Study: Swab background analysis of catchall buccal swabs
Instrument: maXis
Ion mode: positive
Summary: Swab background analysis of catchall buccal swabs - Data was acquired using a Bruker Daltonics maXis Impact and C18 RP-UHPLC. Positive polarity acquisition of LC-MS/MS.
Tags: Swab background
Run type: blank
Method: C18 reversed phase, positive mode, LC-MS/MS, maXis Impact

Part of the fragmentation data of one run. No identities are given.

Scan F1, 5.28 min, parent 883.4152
(155.0712,58)
(156.0768,14)
(173.0820,63)
(217.1073,100)
(261.1332,28)
(263.0634,10)
(389.1804,40)
(390.1824,11)
(433.2078,59)
(434.2045,26)
(459.0615,10)
(477.2335,10)
(477.2683,10)
(561.2562,11)
(605.2803,22)
(649.3071,60)
(650.3155,14)
(651.3176,15)
(865.4033,29)
(865.4695,12)
(866.4006,17)
(881.4222,11)

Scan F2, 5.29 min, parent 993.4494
(172.1025,3)
(173.0809,2)
(217.1058,4)
(219.0953,2)
(261.1406,4)
(362.3449,2)
(389.1992,2)
(433.2083,2)
(434.2068,2)
(505.2271,2)
(508.7143,2)
(549.4952,2)
(549.9940,2)
(562.6882,2)
(568.2385,2)
(574.0018,2)
(575.8467,2)
(753.9960,2)
(777.9807,2)
(789.5413,2)
(927.3868,2)
(993.4499,100)

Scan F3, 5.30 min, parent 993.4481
(87.0453,3)
(150.0979,2)
(155.0701,3)
(173.1030,3)
(187.1002,2)
(219.0791,4)
(239.0900,5)
(250.9021,2)
(261.1373,3)
(262.1420,3)
(317.0742,2)
(375.9315,2)
(412.0628,2)
(517.1254,3)
(555.2192,2)
(606.2911,2)
(644.0038,2)
(649.3203,3)
(657.8900,2)
(668.1387,2)
(927.3768,3)
(993.4484,100)

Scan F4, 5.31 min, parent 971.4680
(155.0710,100)
(156.0753,18)
(172.1032,16)
(173.0809,19)
(217.1075,69)
(261.1310,39)
(262.1378,16)
(345.1526,12)
(433.2069,63)
(434.2099,23)
(477.2326,13)
(514.7410,12)
(569.7562,12)
(605.2822,22)
(612.7112,12)
(649.3052,44)
(650.3138,34)
(651.3035,13)
(694.3378,15)
(865.4007,31)
(866.4060,21)
(953.4635,13)

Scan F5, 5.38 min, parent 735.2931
(174.0827,1)
(204.1109,1)
(251.0818,1)
(254.1184,1)
(285.1526,1)
(324.8606,1)
(358.2016,1)
(391.1945,1)
(423.9688,1)
(485.3090,1)
(490.2048,1)
(498.9060,1)
(499.1548,1)
(499.2080,1)
(525.0953,1)
(628.7752,1)
(644.6933,1)
(677.8251,1)
(691.3015,1)
(692.3104,1)
(722.9822,1)
(735.2935,100)

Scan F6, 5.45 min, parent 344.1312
(100.9905,6)
(111.0445,10)
(113.0588,6)
(127.0763,8)
(145.0175,43)
(155.0708,100)
(156.0738,11)
(159.0325,5)
(163.0284,33)
(172.0566,5)
(181.0399,7)
(181.0612,13)
(185.0123,5)
(236.0821,8)
(251.0811,73)
(255.0542,12)
(273.0650,47)
(274.0702,5)
(291.0749,16)
(317.0916,6)
(322.1170,9)
(344.1304,20)

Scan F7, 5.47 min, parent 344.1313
(100.9909,8)
(111.0447,10)
(113.0603,5)
(127.0756,8)
(145.0175,42)
(155.0716,100)
(156.0741,14)
(163.0281,47)
(173.0802,8)
(181.0396,10)
(181.0631,18)
(185.0132,5)
(214.0874,5)
(236.0820,11)
(251.0812,77)
(252.0844,9)
(255.0554,16)
(273.0654,50)
(274.0703,6)
(291.0758,25)
(322.1169,11)
(344.1315,24)

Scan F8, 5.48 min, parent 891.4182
(133.0863,1)
(155.0707,4)
(156.0758,1)
(173.0816,1)
(174.0856,1)
(199.0980,1)
(217.1078,2)
(218.1138,1)
(261.1325,2)
(262.1407,1)
(389.1792,1)
(433.2070,1)
(434.2109,1)
(606.2792,1)
(649.3020,1)
(650.3014,1)
(738.3582,1)
(870.4347,1)
(871.4374,1)
(887.4669,1)
(888.4703,1)
(891.4196,100)

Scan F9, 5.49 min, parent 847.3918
(155.0712,2)
(156.0737,1)
(173.0802,1)
(174.0894,1)
(217.1055,2)
(218.1086,1)
(261.1361,1)
(345.1495,1)
(389.1794,1)
(433.2041,1)
(434.2069,1)
(435.2130,1)
(520.2346,1)
(520.7330,1)
(649.3118,1)
(671.2823,1)
(826.4153,1)
(827.4164,1)
(844.4525,1)
(847.3929,100)

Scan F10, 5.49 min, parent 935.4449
(133.0865,1)
(155.0718,2)
(156.0737,1)
(173.0806,2)
(174.0862,1)
(217.1068,3)
(218.1121,1)
(261.1341,2)
(262.1386,1)
(389.1790,1)
(433.2041,1)
(478.2346,1)
(650.3162,1)
(671.2880,1)
(694.3359,1)
(782.3795,1)
(914.4673,2)
(915.4657,2)
(931.4927,1)
(932.4941,1)
(933.4911,1)
(935.4454,100)

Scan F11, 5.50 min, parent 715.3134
(111.0464,1)
(155.0696,1)
(218.1085,1)
(344.1302,1)
(366.1338,1)
(694.3361,1)
(695.3489,1)
(715.3143,100)

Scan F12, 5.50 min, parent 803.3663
(155.0689,1)
(156.0751,1)
(257.0490,1)
(261.1341,1)
(295.0353,1)
(377.0788,1)
(408.1055,1)
(434.2119,1)
(444.0558,1)
(476.2154,2)
(476.7099,1)
(478.2397,1)
(671.2906,2)
(715.3295,1)
(716.3179,1)
(782.3973,2)
(784.3971,1)
(785.3942,1)
(800.2218,1)
(800.4143,1)
(801.2485,1)
(803.3652,100)
